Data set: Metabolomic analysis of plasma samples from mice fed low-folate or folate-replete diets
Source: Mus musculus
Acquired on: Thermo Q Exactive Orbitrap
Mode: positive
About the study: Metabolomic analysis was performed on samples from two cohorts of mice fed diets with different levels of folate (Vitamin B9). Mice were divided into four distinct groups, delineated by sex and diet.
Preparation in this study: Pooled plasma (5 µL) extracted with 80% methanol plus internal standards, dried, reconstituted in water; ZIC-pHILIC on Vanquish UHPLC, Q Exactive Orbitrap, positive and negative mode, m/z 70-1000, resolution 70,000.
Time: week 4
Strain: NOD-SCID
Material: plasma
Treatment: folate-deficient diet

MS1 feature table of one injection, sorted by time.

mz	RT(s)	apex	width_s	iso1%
787.864	544	3.2e5	13	-
217.129	544	3.0e5	9	-
826.377	544	2.2e5	14	-
313.176	544	1.9e5	14	-
674.902	545	3.6e5	8	-
652.429	545	2.6e5	7	-
257.149	545	2.0e5	11	-
968.807	546	3.4e5	30	-
252.049	546	2.7e5	18	-
245.083	546	2.4e5	9	-
518.114	546	2.3e5	7	-
822.856	546	2.0e5	9	-
297.004	547	3.2e5	13	-
180.087	547	2.8e5	9	-
323.000	547	2.7e5	13	-
910.329	547	2.6e5	6	-
252.078	547	1.9e5	5	-
124.024	547	1.5e5	8	-
602.189	548	2.9e5	11	-
704.577	548	1.9e5	19	-
423.183	548	1.9e5	58	-
165.051	548	1.8e5	12	-
275.103	548	1.6e5	5	-
221.063	548	1.6e5	5	-
87.399	548	1.3e5	7	-
301.074	550	4.1e5	36	-
219.026	550	4.1e5	13	-
469.079	550	3.7e5	13	-
383.116	550	3.5e5	14	-
780.549	550	3.4e5	14	-
822.803	550	3.1e5	11	-
853.683	550	3.0e5	6	-
290.076	550	3.0e5	8	-
403.014	550	2.9e5	14	-
398.058	550	2.3e5	7	-
715.754	550	1.9e5	8	-
198.097	550	1.9e5	7	-
679.925	551	3.9e5	6	-
758.776	551	2.7e5	5	-
495.075	551	2.6e5	8	-
143.019	551	2.4e5	14	-
200.044	551	2.4e5	5	-
380.048	551	2.3e5	37	-
385.150	551	2.2e5	7	-
261.121	551	2.2e5	11	-
331.111	551	2.1e5	6	-
184.046	551	1.7e5	12	-
212.079	552	1.4e5	11	-
130.044	553	4.1e5	7	-
809.584	553	3.5e5	19	-
853.372	553	3.4e5	11	-
781.762	553	3.4e5	11	-
743.591	553	2.5e5	11	-
832.582	553	1.9e5	14	-
781.912	554	4.5e5	11	-
130.089	555	3.5e5	16	-
147.123	555	2.9e5	16	-
853.620	555	2.7e5	12	-
131.047	557	4.2e5	15	-
710.920	557	3.3e5	23	-
744.486	557	2.5e5	7	-
144.066	557	2.0e5	16	-
710.966	557	2.0e5	14	-
402.128	557	1.5e5	8	-
130.056	558	3.6e5	12	-
147.084	558	2.8e5	15	-
676.128	559	4.4e5	11	-
823.065	559	3.2e5	19	-
147.125	559	2.6e5	9	-
803.171	559	2.5e5	21	-
743.791	559	2.1e5	13	-
781.660	559	2.1e5	16	-
110.027	559	1.7e5	7	-
358.164	560	3.6e5	15	-
315.127	560	3.4e5	8	-
311.124	560	3.2e5	15	-
708.374	560	3.0e5	12	-
225.054	560	2.9e5	13	-
853.306	560	2.3e5	11	-
100.076	560	2.3e5	19	-
241.155	560	1.9e5	108	-
170.093	560	1.3e5	14	-
803.291	561	3.5e5	9	-
316.055	561	2.4e5	6	-
400.244	561	2.2e5	131	-
173.092	561	2.0e5	11	-
177.123	561	1.6e5	15	-
105.954	561	1.4e5	11	-
190.119	562	4.5e5	14	-
823.012	562	3.5e5	14	-
762.243	562	2.8e5	12	-
203.223	562	2.0e5	104	-
140.118	562	1.7e5	100	-
338.037	562	1.6e5	8	-
142.098	562	1.6e5	90	-
154.044	562	1.5e5	94	-
199.181	562	1.5e5	99	-
676.309	564	3.8e5	8	-
873.627	564	2.6e5	15	-
803.231	564	2.2e5	8	-
